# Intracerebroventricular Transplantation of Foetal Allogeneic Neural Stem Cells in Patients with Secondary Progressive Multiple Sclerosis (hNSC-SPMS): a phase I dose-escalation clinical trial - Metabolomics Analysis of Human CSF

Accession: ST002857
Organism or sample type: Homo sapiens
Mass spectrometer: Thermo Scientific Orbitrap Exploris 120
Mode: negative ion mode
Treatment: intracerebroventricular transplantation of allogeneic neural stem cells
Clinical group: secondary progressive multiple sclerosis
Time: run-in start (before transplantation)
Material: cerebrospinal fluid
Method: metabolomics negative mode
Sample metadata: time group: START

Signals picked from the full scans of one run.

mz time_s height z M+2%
729.0873 141 1.8e5 - -
248.5818 141 1.7e5 - -
313.0422 141 1.4e5 - -
83.0251 141 1.4e5 - -
291.2000 141 8.3e4 - -
779.5710 141 7.5e4 - -
366.2223 142 8.7e5 - -
806.1351 142 6.6e5 1 42
515.0669 142 5.8e5 1 52
372.0649 142 3.0e5 - -
441.0658 142 2.7e5 - -
670.1757 142 2.4e5 1 -
237.0440 142 2.2e5 - -
542.0860 142 2.2e5 - -
651.0862 142 2.2e5 - -
804.1609 142 1.4e5 - -
115.0401 142 1.3e5 - -
545.2642 142 9.4e4 - -
379.2442 142 9.1e4 - -
266.1514 142 8.7e4 - -
179.0350 142 8.6e4 - -
537.3837 142 8.5e4 - -
485.2713 142 7.6e4 - -
515.4503 142 9.0e5 1 -
645.1303 142 8.1e5 1 69
389.0402 142 7.1e5 - -
439.0689 142 5.3e5 - -
327.0942 142 3.5e5 - -
669.1750 142 3.2e5 - -
886.6086 142 2.9e5 - -
593.4274 142 2.7e5 - -
87.0088 142 1.9e5 - -
491.3594 142 1.7e5 - -
803.1604 142 1.6e5 - -
881.0834 142 1.2e5 - -
464.1136 142 6.8e4 - -
156.9909 142 6.1e4 - -
497.0927 142 1.3e5 - -
659.5472 142 1.1e5 - -
669.2986 142 1.1e5 - -
470.2866 142 8.0e4 - -
110.9758 142 7.1e4 - -
559.0388 142 5.1e5 1 67
586.0579 142 3.7e5 - -
329.2883 142 1.9e5 - -
468.9885 142 1.5e5 - -
579.1248 142 1.2e5 - -
678.5521 142 8.7e4 - -
569.3293 142 7.0e4 - -
519.1037 143 1.2e6 1 24
599.0603 143 1.2e6 1 39
511.3586 143 6.5e5 - -
662.0560 143 5.3e5 - -
269.2123 143 5.0e5 - -
441.2629 143 3.2e5 - -
672.1492 143 3.0e5 1 -
445.1125 143 2.4e5 - -
527.2534 143 2.2e5 - -
527.0910 143 2.0e5 - -
594.3759 143 1.8e5 - -
169.8337 143 1.7e5 - -
285.2436 143 1.5e5 - -
535.4132 143 1.0e5 - -
325.1844 143 1.0e6 - -
595.1017 143 7.5e5 1 31
419.3017 143 3.0e5 - -
588.3417 143 1.8e5 - -
199.1704 143 1.6e5 - -
440.0693 143 1.5e5 - -
819.1363 143 8.4e4 - -
649.0891 143 3.0e5 - -
297.2435 143 2.5e5 - -
277.0514 143 9.8e4 - -
311.1687 144 1.2e6 - -
116.9725 144 3.8e5 - -
282.9952 144 3.5e5 - -
103.0401 144 2.8e5 - -
611.3292 144 2.2e5 - -
143.9914 144 1.6e5 - -
823.1144 144 1.3e5 - -
474.3877 144 1.2e5 - -
450.0928 144 1.1e6 1 -
74.9908 144 1.0e6 - -
211.0464 144 8.4e5 - -
388.0961 144 8.3e5 - -
169.0344 144 7.4e5 - -
359.0475 144 7.3e5 - -
300.0256 144 6.7e5 - -
247.0439 144 6.7e5 - -
275.0543 144 4.0e5 - -
167.0201 144 3.2e5 - -
585.5284 144 2.3e5 - -
534.3548 144 2.1e5 - -
691.5366 144 1.8e5 - -
343.2673 144 1.3e5 - -
393.1047 144 3.0e5 - -
677.5494 144 2.0e5 - -
112.9993 144 1.9e5 - -
115.0037 144 1.7e5 - -
103.0037 144 1.6e5 - -
